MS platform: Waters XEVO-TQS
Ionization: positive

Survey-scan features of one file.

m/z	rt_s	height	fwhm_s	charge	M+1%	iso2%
140.858	458	9.5e6	47	-	-	-
146.174	458	9.3e6	24	-	-	-
124.976	458	9.0e6	37	-	-	-
125.040	458	9.0e6	24	-	-	-
142.075	458	8.6e6	59	-	-	-
111.783	458	8.6e6	31	-	-	-
174.351	458	8.1e6	12	-	-	-
55.809	460	1.6e7	14	-	-	-
56.193	460	1.5e7	12	-	-	-
131.444	460	1.5e7	41	-	-	-
55.745	460	1.5e7	10	-	-	-
130.420	460	1.3e7	14	-	-	-
111.527	460	1.3e7	12	-	-	-
74.062	460	1.3e7	41	-	-	-
74.126	460	1.3e7	14	-	-	-
99.359	460	1.3e7	33	-	-	-
145.533	460	1.3e7	10	-	-	-
59.395	460	1.2e7	8	-	-	-
59.331	460	1.2e7	8	-	-	-
82.772	460	1.2e7	39	-	-	-
127.282	460	1.1e7	65	-	-	-
74.254	460	1.1e7	8	-	-	-
74.190	460	1.1e7	14	-	-	-
219.177	460	1.1e7	37	-	-	-
144.060	460	1.1e7	73	-	-	-
174.287	460	1.1e7	12	-	-	-
142.908	460	1.0e7	133	-	-	-
132.213	460	1.0e7	24	-	-	-
101.985	460	9.9e6	20	-	-	-
71.948	460	9.9e6	29	-	-	-
126.385	460	9.6e6	24	-	-	-
144.124	460	9.5e6	29	-	-	-
142.267	460	9.3e6	20	-	-	-
114.857	460	9.1e6	47	-	-	-
140.730	460	9.1e6	31	-	-	-
160.327	460	8.8e6	16	-	-	-
161.927	460	8.7e6	33	-	-	-
126.769	460	8.6e6	22	-	-	-
131.893	460	7.9e6	20	-	-	-
56.001	462	1.9e7	18	-	-	-
55.873	462	1.7e7	14	-	-	-
59.459	462	1.5e7	10	-	-	-
55.681	462	1.4e7	10	-	-	-
56.321	462	1.4e7	14	-	-	-
119.404	462	1.3e7	33	-	-	-
87.511	462	1.2e7	10	-	-	-
137.464	462	1.2e7	192	-	-	-
55.552	462	1.2e7	8	-	-	-
116.330	462	1.2e7	35	-	-	-
126.961	462	1.1e7	159	-	-	-
59.011	462	1.1e7	8	-	-	-
161.607	462	1.1e7	14	-	-	-
98.398	462	1.1e7	14	-	-	-
160.262	462	1.1e7	82	-	-	-
112.232	462	1.1e7	35	-	-	-
160.391	462	1.1e7	10	-	-	-
146.750	462	1.0e7	35	-	-	-
117.867	462	1.0e7	45	-	-	-
113.448	462	9.9e6	16	-	-	-
99.935	462	9.7e6	47	-	-	-
148.991	462	9.7e6	69	-	-	-
138.809	462	9.4e6	18	-	-	-
125.104	462	9.2e6	33	-	-	-
59.203	462	9.2e6	10	-	-	-
177.425	464	1.2e7	126	-	-	-
127.153	464	1.2e7	20	-	-	-
162.056	464	9.8e6	67	-	-	-
141.307	464	9.7e6	39	-	-	-
125.296	464	8.9e6	35	-	-	-
135.095	464	8.4e6	20	-	-	-
141.114	466	1.2e7	65	-	-	-
196.828	470	9.5e6	8	-	-	-
197.085	470	9.3e6	14	-	-	-
278.538	470	8.9e6	8	-	-	-
196.893	470	8.7e6	10	-	-	-
97.630	470	8.5e6	10	-	-	-
218.857	470	7.3e6	8	-	-	-
145.982	470	6.7e6	8	-	-	-
218.921	472	8.5e6	8	-	-	-
111.911	478	1.1e7	75	-	-	-
56.001	480	1.9e7	12	-	-	-
55.873	480	1.8e7	12	-	-	-
56.257	480	1.4e7	10	-	-	-
83.028	480	1.3e7	18	-	-	-
87.511	480	1.3e7	14	-	-	-
72.076	480	1.2e7	22	-	-	-
84.373	480	1.2e7	10	-	-	-
139.193	480	1.1e7	88	-	-	-
117.611	480	1.1e7	12	-	-	-
145.533	480	1.1e7	12	-	-	-
117.931	480	1.0e7	59	-	-	-
141.883	480	1.0e7	22	-	-	-
143.164	480	1.0e7	71	-	-	-
72.204	480	1.0e7	8	-	-	-
147.390	480	9.8e6	14	-	-	-
145.789	480	9.8e6	31	-	-	-
144.188	480	9.8e6	33	-	-	-
174.159	480	9.6e6	65	-	-	-
146.110	480	9.5e6	35	-	-	-
171.277	480	9.0e6	43	-	-	-
